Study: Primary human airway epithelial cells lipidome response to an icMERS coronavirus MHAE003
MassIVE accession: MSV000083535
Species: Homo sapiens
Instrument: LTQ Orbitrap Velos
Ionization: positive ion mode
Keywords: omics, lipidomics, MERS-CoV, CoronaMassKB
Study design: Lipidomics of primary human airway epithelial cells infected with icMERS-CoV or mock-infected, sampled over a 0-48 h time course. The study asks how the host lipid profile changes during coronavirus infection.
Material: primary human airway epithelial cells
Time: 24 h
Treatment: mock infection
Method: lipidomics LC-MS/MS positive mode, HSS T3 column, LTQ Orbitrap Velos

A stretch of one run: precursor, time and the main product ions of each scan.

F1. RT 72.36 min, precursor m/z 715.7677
m/e = 697.949 697.000 474.713 505.737 561.763 547.721 589.774 603.923 533.732 631.890 519.726 449.724 698.878 575.828
I = 10000 1267 1152 1074 1051 1028 1007 988 831 786 763 748 734 698

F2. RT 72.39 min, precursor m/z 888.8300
m/e = 605.779 871.229 604.749 872.098 832.118 603.676 833.115 870.237 831.066 854.117 606.819 564.816 829.100 589.771
I = 10000 9454 9152 6020 5489 3980 3545 2929 1936 1732 1648 1455 1050 964

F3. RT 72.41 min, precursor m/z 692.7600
m/e = 675.948 675.035 646.927 631.890 580.774 632.951 510.814 673.835 562.832 538.836 636.896 466.744 663.034
I = 10000 5643 1054 674 593 531 510 349 319 306 240 231 228

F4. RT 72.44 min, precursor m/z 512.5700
m/e = 358.395 357.392 356.389 339.379
I = 10000 9419 1844 300

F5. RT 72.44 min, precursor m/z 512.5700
m/e = 494.414 424.487 495.599 440.500 368.784 423.716 379.381 456.710 425.375 341.723 266.156 496.472 275.266 245.296
I = 10000 5045 3676 3428 3136 3080 2459 2145 1819 1790 1660 1645 1525 1310

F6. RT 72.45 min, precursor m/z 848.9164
m/e = 832.159 831.051 814.176 549.764 575.792 577.832 796.142 793.898 813.289 551.774 576.942 817.240 548.763 773.193
I = 10000 6444 5407 3980 2516 2152 1934 1333 1227 1061 920 874 811 680

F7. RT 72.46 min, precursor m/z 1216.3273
m/e = 636.703 580.640 608.671 352.394 324.363 296.331 590.662
I = 10000 9351 9111 394 301 287 232

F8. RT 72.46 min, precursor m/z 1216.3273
m/e = 636.897 608.885 580.834 637.852 581.652 609.875
I = 10000 9351 8418 307 300 211

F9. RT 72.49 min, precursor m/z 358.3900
m/e = 341.925 316.386 302.336 309.973 300.345 343.035 326.372 125.024
I = 10000 4048 2729 1484 1425 1315 972 780

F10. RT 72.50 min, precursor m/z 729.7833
m/e = 711.984 711.140 391.445 673.909 561.808 390.443 631.850 659.922 533.759 589.857 712.918 603.907 547.882 575.916
I = 10000 1572 1124 1076 1075 1065 1057 1042 1016 967 967 948 946 862

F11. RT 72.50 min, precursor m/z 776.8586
m/e = 776.860 520.582 758.849 534.598 296.331 562.629 492.551 282.316 506.566 548.614 464.520 524.577 538.592 521.584
I = 10000 2844 1373 1302 379 367 309 281 274 254 250 245 143 142

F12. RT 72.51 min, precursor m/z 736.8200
m/e = 356.388 184.073 680.731 357.391 300.327 371.369 282.316 171.113 358.394 203.140 185.078 372.379 338.377 301.332
I = 10000 7709 5945 5772 5630 2752 2581 2431 2268 1626 1614 1599 1590 1404

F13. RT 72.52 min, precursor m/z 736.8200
m/e = 719.958 719.021 680.936 718.125 538.636 638.962 442.651 582.928 701.817 639.904 678.823 578.947 632.938 646.911
I = 10000 3242 1795 1169 919 472 400 394 349 340 329 307 305 255

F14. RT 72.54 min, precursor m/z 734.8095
m/e = 717.886 716.151 718.640
I = 10000 465 222

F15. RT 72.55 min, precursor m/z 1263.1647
m/e = 652.788 680.845 1245.579 1151.346 1231.648 650.669 1226.604 714.782 1203.850 1227.731 1149.932 624.719 1070.649 701.861
I = 10000 4258 3413 1722 1107 1029 999 940 742 725 692 657 633 576

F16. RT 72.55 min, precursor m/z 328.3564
m/e = 311.868 258.722 173.079 257.231 176.105 300.983 142.106 160.041 228.917 294.045 201.803 273.342
I = 10000 9478 4575 3296 2871 1500 1259 1141 1096 1094 879 725

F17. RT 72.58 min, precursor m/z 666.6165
m/e = 647.733 272.293 356.379 168.067 353.403 577.947 115.909 192.849 234.159 106.916 304.046 174.907 309.784 209.213
I = 10000 9707 8571 6122 6110 6063 6005 5849 5849 5770 5518 5108 4716 4165

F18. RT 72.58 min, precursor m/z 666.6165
m/e = 648.855 649.896 647.998 576.822 610.790 370.266 511.651 631.870 370.921 636.172 395.729 478.755 608.620 606.190
I = 10000 7692 7181 5127 2635 2136 1779 1749 1648 1635 1149 1074 970 883

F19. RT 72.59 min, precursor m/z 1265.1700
m/e = 652.742 680.802 1247.509 678.826 653.745 638.735 654.785 682.011 1206.587 650.697 624.734 953.367 1246.580 636.892
I = 10000 5815 2245 2168 1730 1707 974 947 919 823 514 493 492 433

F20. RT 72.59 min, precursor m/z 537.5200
m/e = 281.316 520.336 225.224 407.687 504.347 519.456 408.705 419.898 522.264 412.735 298.352 479.341
I = 10000 8116 3074 2738 2029 1981 902 758 602 576 538 494

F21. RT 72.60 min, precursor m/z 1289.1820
m/e = 1272.691 729.972 587.855 704.008 680.802 681.981 952.173 741.813 708.935 1274.055 1230.746 702.979 850.794 1254.721
I = 10000 4585 3669 3577 2798 2659 2610 2578 2216 1954 1855 1825 1759 1755

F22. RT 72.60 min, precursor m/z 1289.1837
m/e = 680.841 1271.650 652.993 728.923 702.877 678.818 730.849 1229.486 637.964 1270.594 756.024 654.034 709.056 1023.223
I = 10000 9309 6037 5256 4060 3715 3342 3146 2934 2696 2581 2558 2507 2351

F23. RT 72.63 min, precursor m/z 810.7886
m/e = 184.074 792.836 135.081 517.447 149.096 201.128 487.773 418.168 466.240 736.773 175.112 279.924 689.590 236.270
I = 10000 8866 6642 6599 4726 3049 2625 2575 2568 2548 2537 2503 2475 2395

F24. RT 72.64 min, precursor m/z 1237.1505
m/e = 652.799 1219.384 680.816 650.689 1177.630 676.707 624.725 995.007 799.159 1191.333 577.861 732.961 653.854 715.786
I = 10000 5249 3268 3074 1481 1405 1250 1030 1020 997 990 983 919 910

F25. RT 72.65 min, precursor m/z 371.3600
m/e = 136.167 149.049 148.149 230.124 150.186 147.129 191.208 231.198 151.162 137.128 329.396 249.294
I = 10000 8643 7549 6729 5967 5366 5259 4680 3474 3455 3433 3262

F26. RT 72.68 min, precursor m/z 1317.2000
m/e = 1299.630 1298.695 706.866 1300.597 704.836 730.996 678.999 680.000 681.079 739.925 637.935 1259.461 728.883 587.550
I = 10000 7224 7174 4099 4087 3972 3891 3748 3627 2910 2905 2657 2561 2396

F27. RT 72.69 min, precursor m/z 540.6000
m/e = 339.382 340.385 301.330 338.378 410.464 302.331 452.509 409.459 300.325 257.982 323.701 359.890
I = 10000 8281 3850 3662 2502 2153 1444 1215 1197 523 456 449

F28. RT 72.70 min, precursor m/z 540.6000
m/e = 451.694 452.670 303.303 408.667 522.757 523.437 450.706 522.094 427.712 493.810 386.694 296.832 495.774 412.843
I = 10000 5035 4017 2600 2329 2254 1550 1283 1136 828 652 651 644 522

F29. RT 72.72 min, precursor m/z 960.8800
m/e = 660.877 661.852 944.136 604.756 943.174 659.841 632.790 605.773 633.803 603.782 576.726 688.898 689.867 577.719
I = 10000 8101 5742 4675 3450 3372 2712 2710 1840 1798 1781 1624 1591 1273

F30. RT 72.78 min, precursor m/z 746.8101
m/e = 564.853 730.032 729.072 605.778 184.092 728.374 712.029 710.910 648.946 565.964 687.078 688.975 478.741 691.067
I = 10000 5835 4535 2741 1093 735 678 458 403 352 289 271 223 203

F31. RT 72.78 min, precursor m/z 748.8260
m/e = 300.326 272.295 301.329 748.827 273.299 244.264 268.300 296.332 357.392 356.390 203.142 216.232 731.818 297.335
I = 10000 8330 5049 3806 3740 2383 2341 2037 1755 1737 1534 1403 1388 1251

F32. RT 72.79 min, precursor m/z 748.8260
m/e = 733.039 732.151 731.218 661.946 328.676 652.874 694.039 722.152 689.764 676.371 566.909 184.140
I = 10000 8930 2695 677 633 586 549 543 539 469 433 372

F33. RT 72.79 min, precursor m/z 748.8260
m/e = 732.004 731.067 380.457 566.897 564.954 566.113 732.849 338.715
I = 10000 5923 913 630 386 344 336 318

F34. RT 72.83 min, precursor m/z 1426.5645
m/e = 791.878 790.875 636.703 637.706 534.598 535.600
I = 10000 8540 1205 918 495 291

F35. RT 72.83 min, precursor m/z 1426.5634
m/e = 790.874 534.597 636.702 772.863 296.332 538.591
I = 10000 2048 1166 665 240 216

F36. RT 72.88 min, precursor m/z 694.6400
m/e = 356.389 357.392 282.316 339.382 338.379 353.397 352.392 675.756 358.396 638.684 284.330 580.631
I = 10000 9874 2779 1776 1611 1596 1296 1251 1165 883 668 486

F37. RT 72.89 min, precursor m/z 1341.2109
m/e = 765.671 764.667 737.642 790.874 738.643 736.640 739.650 781.702 1297.747 1233.520 1159.944 1079.551 1262.477 798.408
I = 10000 7900 4087 3450 3438 2325 1602 1272 960 522 513 500 419 391

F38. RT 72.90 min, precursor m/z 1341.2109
m/e = 791.122 765.905 764.921 737.900 738.897 736.878 739.900 782.026 1324.689 552.859 706.833 755.968 780.953 766.536
I = 10000 7725 6489 4683 3123 2218 1488 1256 690 545 479 478 471 466

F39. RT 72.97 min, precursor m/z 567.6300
m/e = 282.316 283.319 437.491 436.488 479.541
I = 10000 6113 1197 630 596

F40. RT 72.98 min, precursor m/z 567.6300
m/e = 436.689 437.690 478.840 479.757 438.703 549.899 548.931
I = 10000 9860 5084 4180 1866 1848 1694

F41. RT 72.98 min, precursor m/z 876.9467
m/e = 577.708 859.295 842.252 860.128 603.732 858.382 576.937 824.230 578.515 575.955 841.198 605.839 815.867 550.849
I = 10000 7773 7067 5479 2940 1669 1357 1194 1043 845 809 766 741 559

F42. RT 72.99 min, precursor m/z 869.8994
m/e = 852.106 834.058 812.157 851.189 852.931 814.039 351.432 824.163 828.194 309.373 365.451 575.823 477.666 786.113
I = 10000 1173 981 914 802 777 549 497 473 471 452 449 439 436

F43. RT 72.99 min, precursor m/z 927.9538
m/e = 871.840 184.074 815.779 870.830 123.117 109.101 95.086 97.101 140.144
I = 10000 2292 573 410 354 281 269 241 213

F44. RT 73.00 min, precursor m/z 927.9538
m/e = 872.115 910.191 909.226 871.113 873.169 911.162 892.204 882.268
I = 10000 2754 649 605 421 317 263 226

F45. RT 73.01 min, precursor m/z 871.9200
m/e = 854.114 836.170 816.071 855.197 830.228 814.303 817.125 788.072 812.093 796.151 826.200 798.248 615.849 784.227
I = 10000 1606 1132 505 471 419 346 273 269 268 231 225 218 215

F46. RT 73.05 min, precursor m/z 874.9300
m/e = 840.168 857.184 858.165 575.930 856.182 638.975 822.128 839.279 519.778 801.246 550.731 689.976 638.008 841.117
I = 10000 4285 2925 1818 1380 1219 1149 834 639 589 516 491 472 468

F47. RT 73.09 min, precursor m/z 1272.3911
m/e = 664.733 608.671 636.702 352.394 646.723 296.331 590.660 324.362 618.691 356.389
I = 10000 9614 4993 3157 914 881 660 442 365 356

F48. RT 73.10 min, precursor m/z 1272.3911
m/e = 664.926 608.845 636.887 609.516 665.899
I = 10000 7876 4209 366 249

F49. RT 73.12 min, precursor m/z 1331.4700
m/e = 665.737 666.740 667.743 664.732 353.397 352.394 648.732 647.729
I = 10000 9453 3127 3101 403 299 267 217

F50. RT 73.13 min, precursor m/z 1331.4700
m/e = 665.987 666.963 665.007 667.942
I = 10000 7837 3867 2008

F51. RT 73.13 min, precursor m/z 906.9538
m/e = 889.163 605.761 607.841 872.215 890.154 888.293 854.254 842.267 816.229 635.920 551.774 844.293 782.120 819.175
I = 10000 7764 5156 3901 3888 3097 3076 2316 1831 1805 1781 1671 1613 1594

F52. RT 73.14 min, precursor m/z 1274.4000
m/e = 665.737 609.674 666.741 608.670 610.678 664.733 637.706 636.701 638.708 352.394 353.398 647.729 296.332 646.718
I = 10000 9360 5645 5195 4609 4326 2588 1294 1085 712 518 231 220 201

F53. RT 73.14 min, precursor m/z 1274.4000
m/e = 665.949 609.860 666.928 608.876 664.977 610.847 637.905 636.896 638.889 611.579
I = 10000 7373 4939 4658 4648 3140 2000 1212 977 268

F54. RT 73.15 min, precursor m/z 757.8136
m/e = 739.955 589.848 603.851 687.957 533.750 631.924 505.747 617.946 645.827 491.715 561.782 673.979 547.805 575.782
I = 10000 1210 974 952 898 898 894 874 798 781 776 748 737 656

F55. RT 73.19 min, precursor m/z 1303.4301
m/e = 666.739 637.705 638.708 665.736 636.700 667.743 664.733 639.711 353.398 619.695 1299.046 648.733 620.699 647.736
I = 10000 9932 9180 9004 3579 3325 3193 2952 462 397 359 339 337 284

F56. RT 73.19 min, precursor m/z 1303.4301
m/e = 665.974 637.940 666.976 638.929 665.001 636.945 667.947 639.921
I = 10000 9360 8599 8027 3296 3206 2930 2329

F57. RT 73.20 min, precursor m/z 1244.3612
m/e = 664.733 580.640 636.702 608.670 352.393
I = 10000 8555 3477 3403 547

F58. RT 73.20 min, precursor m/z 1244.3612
m/e = 664.936 580.859 636.921 608.889 665.540 581.804
I = 10000 7661 3525 3137 408 252

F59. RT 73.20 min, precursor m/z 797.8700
m/e = 666.740 665.736 797.868 132.138 133.142 664.731 531.533 353.397 648.731 475.471
I = 10000 3291 1738 1447 444 422 268 261 248 242

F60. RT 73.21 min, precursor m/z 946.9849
m/e = 647.840 645.807 675.856 930.233 884.254 929.313 673.846 577.688 912.297 603.853 649.940 661.924 575.752 691.026
I = 10000 4860 4488 4093 3628 3565 2419 2060 1602 1487 1471 1418 1168 1152
